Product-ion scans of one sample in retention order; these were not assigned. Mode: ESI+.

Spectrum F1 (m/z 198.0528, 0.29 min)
95.0597 131
110.0100 46
110.0711 95
126.9742 34
127.0376 174
128.0174 67
136.0686 76
145.0491 168
155.1379 70
163.0648 257
170.0412 79
177.0509 147
180.0857 43
198.0542 999

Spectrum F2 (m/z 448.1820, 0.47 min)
86.0971 26
119.0499 112
123.0470 81
127.0409 41
132.0830 35
132.1011 63
136.0801 113
145.0489 68
147.0456 30
149.0581 28
162.0761 30
165.0570 240
182.0818 999
183.0816 99
209.0723 41
267.1052 28
313.0416 34
354.0037 32

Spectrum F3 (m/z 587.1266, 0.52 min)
174.9684 119
216.9852 151
234.9876 418
244.9832 137
273.0354 140
275.0211 999
289.0765 119
303.0185 380
319.0947 293
320.0207 166
321.0276 788
322.0322 172
327.1571 196
341.0287 106
425.0739 328
482.0737 119
483.0825 418
587.1271 656

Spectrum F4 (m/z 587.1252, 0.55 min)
174.9698 185
200.9886 102
216.9891 106
234.9888 283
236.9874 87
242.9955 113
252.9982 166
275.0217 999
276.0177 166
279.0149 89
303.0163 268
320.0207 219
321.0284 680
378.0297 153
381.0508 85
425.0758 176
483.0775 195
587.1248 721

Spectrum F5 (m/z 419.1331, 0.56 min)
85.0290 486
97.0285 203
127.0382 149
145.0496 999
152.0595 111
152.1060 344
166.0128 108
203.0240 398
221.0340 341
233.0389 172
263.0473 240
285.1589 128
286.0896 381
288.0808 155
292.0211 142
409.1011 672
410.0995 138
419.1290 118

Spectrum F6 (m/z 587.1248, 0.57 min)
234.9904 318
253.0020 97
273.0292 132
275.0208 782
276.9977 93
293.0282 122
303.0169 165
320.0209 296
321.0271 591
339.0358 158
378.0230 93
425.0764 391
427.0794 86
482.0786 102
483.0841 425
484.0916 85
585.1317 108
587.1266 999

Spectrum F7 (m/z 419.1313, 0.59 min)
85.0277 212
87.0452 107
97.0275 226
127.0380 200
145.0489 331
152.1060 513
185.0135 212
203.0271 274
221.0356 372
234.0539 169
243.0691 129
260.0558 169
263.0453 203
286.0856 999
323.0679 400
341.0770 198
365.0686 114
409.1011 715

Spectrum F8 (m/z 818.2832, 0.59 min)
145.0495 212
203.0271 82
235.0628 72
267.1111 106
286.0820 373
291.0837 72
305.0561 169
323.0659 100
329.1440 87
341.0760 97
365.0738 82
409.0981 409
410.1013 84
411.1031 67
419.1285 999
420.1376 173
552.1786 205
571.1583 288

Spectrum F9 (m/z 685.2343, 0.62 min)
85.0273 133
97.0298 59
145.0517 215
191.0336 67
203.0223 200
243.0698 56
263.0433 115
286.0810 368
305.0522 55
341.0753 64
367.1055 62
409.0968 280
410.1050 106
416.1714 62
419.1311 999
420.1340 136
421.1263 81
571.1538 409

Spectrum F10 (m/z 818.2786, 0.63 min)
127.0419 341
163.0616 172
185.0159 80
211.1032 80
221.0363 101
234.9902 120
252.9977 80
263.0498 80
286.0865 163
373.0186 111
409.1003 430
418.1277 89
419.1285 999
420.1400 237
467.1056 111
552.1808 599
552.6790 218
571.1523 295

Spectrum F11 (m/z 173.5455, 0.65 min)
86.9623 66
97.0248 44
116.9765 50
118.9992 54
126.0004 62
128.0248 58
132.0046 64
133.0188 52
143.0022 58
144.9790 56
149.9376 86
150.0379 58
161.9890 44
162.0372 303
162.1319 68
162.2019 70
171.0426 999
172.0420 64

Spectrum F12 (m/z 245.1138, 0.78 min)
131.0475 872
132.0590 553
159.0518 553
160.0569 701
167.0920 468
184.9942 893
189.0548 744
190.0489 383
201.0556 383
211.0786 425
213.0558 744
214.0686 425
216.0689 425
222.9583 404
224.9718 446
228.9474 468
230.0902 999
233.9883 787

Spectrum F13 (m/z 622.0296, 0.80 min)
161.0176 76
212.9169 64
213.9264 51
243.9340 78
260.9199 62
309.9506 55
328.9185 55
374.4039 53
393.9878 76
399.1362 62
455.9929 121
459.1241 51
475.9917 107
477.9868 92
540.0096 66
575.0865 62
577.9194 57
622.0339 999

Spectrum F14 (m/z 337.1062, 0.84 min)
85.0247 207
116.0719 999
138.0210 254
144.9847 177
160.0574 484
188.9025 215
203.1772 200
206.0139 254
208.0243 184
211.0297 184
217.0579 184
237.0513 254
256.0502 200
277.1594 184
281.0798 215
299.0963 177
314.8609 223
335.2774 215

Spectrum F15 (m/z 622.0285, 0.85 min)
187.9429 53
246.9290 73
263.9532 53
287.9461 69
290.0067 53
297.0683 65
346.0530 59
349.1394 81
364.9761 55
365.1362 61
408.8522 75
411.9832 110
413.9621 55
511.9026 71
539.9988 77
565.9514 63
579.8596 69
622.0282 999

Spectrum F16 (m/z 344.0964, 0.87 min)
134.0593 73
138.0529 289
143.0646 110
147.0329 117
152.0503 80
163.0725 113
167.0709 88
175.0406 77
182.0400 282
220.0979 132
221.0224 80
243.1056 102
250.0676 102
264.9149 73
287.1350 102
290.0905 73
319.0207 84
344.0931 999

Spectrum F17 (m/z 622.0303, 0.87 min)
131.0304 44
162.9680 42
168.9763 37
205.0625 37
228.9118 42
229.9576 38
246.9200 62
355.9926 40
366.1299 38
391.9693 58
392.0310 41
413.9740 47
424.7977 37
455.9944 64
457.9857 41
477.9502 38
540.0058 107
622.0289 999

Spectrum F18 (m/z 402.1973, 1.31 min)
78.1125 87
81.0315 90
121.0669 866
145.0486 263
146.0427 97
152.1073 120
154.0483 90
155.0780 87
159.9748 90
184.0000 93
187.0522 110
224.2764 160
229.0859 127
262.9859 100
314.1762 133
356.1712 256
400.1013 127
400.1604 999

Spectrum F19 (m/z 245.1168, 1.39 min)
131.0524 102
144.9972 67
149.0650 95
158.9731 95
174.0096 92
175.0404 74
179.0075 92
183.0343 95
188.0025 71
188.0448 155
189.0575 586
190.0519 81
195.0818 102
213.0982 92
229.0880 106
232.0351 85
233.0614 134
245.1196 999

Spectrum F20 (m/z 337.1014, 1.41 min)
85.0215 80
87.0058 89
101.0623 101
120.0098 83
127.0429 95
145.0633 74
158.9719 80
172.0669 128
175.0354 80
191.0568 77
234.0381 95
234.1263 80
249.0636 128
250.0797 83
304.0609 83
317.1105 80
319.0537 80
337.1023 999

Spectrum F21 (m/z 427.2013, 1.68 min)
127.0406 208
145.0283 127
145.0513 126
146.0334 56
150.0540 56
163.0642 175
175.0751 93
177.0560 578
187.1108 65
247.1342 124
265.1419 999
266.1466 156
289.1019 69
307.1017 140
343.1653 210
391.1960 58
425.1125 148
427.2075 410

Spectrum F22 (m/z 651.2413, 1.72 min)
89.1089 19
115.0860 16
145.0316 46
149.0618 10
177.0550 557
178.0596 52
248.1269 46
265.1551 999
266.1582 173
337.0533 101
649.2256 10
651.2465 14

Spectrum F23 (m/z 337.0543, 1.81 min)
85.0181 156
87.0997 133
125.0585 202
144.9997 128
153.0551 170
163.0654 128
173.1244 183
177.0338 174
177.0579 371
195.0599 160
228.0549 133
229.0807 156
233.0086 183
247.1357 160
259.1000 151
288.0778 142
317.1425 188
337.0529 999

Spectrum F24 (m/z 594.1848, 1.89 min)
119.0485 18
147.0449 54
175.0391 181
176.0423 16
207.0657 999
208.0669 97
209.0700 16
225.0780 12
337.1014 32
351.1108 51
369.1197 202
370.1216 28
490.1313 16
492.1385 12
594.1834 119

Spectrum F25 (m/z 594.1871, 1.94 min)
175.0381 133
177.0560 406
179.0641 108
207.0662 999
299.0460 144
337.0704 126
337.1058 363
338.1117 111
349.1348 126
366.1407 151
369.1198 212
389.1458 291
402.2667 115
439.1908 104
457.0014 104
457.1063 144
522.0652 115
592.1831 119

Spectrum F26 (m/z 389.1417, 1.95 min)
119.0799 121
145.0287 138
151.0547 138
159.0810 176
159.1184 142
177.0573 387
182.0803 135
207.0641 885
227.0397 118
229.0900 149
258.1841 121
303.1056 895
329.0946 131
357.7739 118
369.1184 249
387.1234 156
387.1605 277
389.1475 999

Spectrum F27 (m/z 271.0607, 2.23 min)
118.0660 109
120.0800 999
121.0829 97
166.0851 202
172.0766 168
188.0698 138
193.1268 96
202.0844 365
206.0807 940
207.0865 277
230.0798 102
240.0525 147
246.0397 135
252.0850 193
253.0892 103
256.1343 212
264.0524 141
271.0580 390

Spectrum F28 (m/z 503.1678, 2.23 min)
120.0814 422
145.0286 74
146.0618 80
150.0907 60
175.0402 90
177.0554 451
178.0549 45
188.0698 126
206.0809 649
207.0657 113
209.0661 37
234.0794 145
252.0873 999
253.0872 56
326.1413 340
488.1916 388
489.1929 42
501.1950 45

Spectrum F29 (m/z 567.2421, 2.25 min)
161.0572 49
177.0548 247
179.0687 53
259.1195 579
277.1292 62
284.1158 122
302.1220 143
337.1043 120
338.1098 54
373.1219 98
421.1734 124
439.1799 272
440.1919 118
463.1962 54
464.2032 65
481.2041 999
482.2040 267
567.2408 937

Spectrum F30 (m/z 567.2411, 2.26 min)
96.0584 118
173.1342 143
175.0385 115
175.1517 165
209.1049 115
213.1134 132
227.1606 143
259.1198 478
284.1161 189
299.1206 214
302.1207 189
317.1201 156
337.0932 176
439.1845 159
463.1931 162
481.2037 741
482.2122 269
567.2397 999

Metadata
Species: Citrus sinensis
Acquired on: maXis 4G
Preparation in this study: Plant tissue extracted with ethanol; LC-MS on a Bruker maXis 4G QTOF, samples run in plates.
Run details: health: Sick; material: Budwood; hlb disease rating: 3.5; strain: Hamlin; genotype: rootstock: Swingle
Title: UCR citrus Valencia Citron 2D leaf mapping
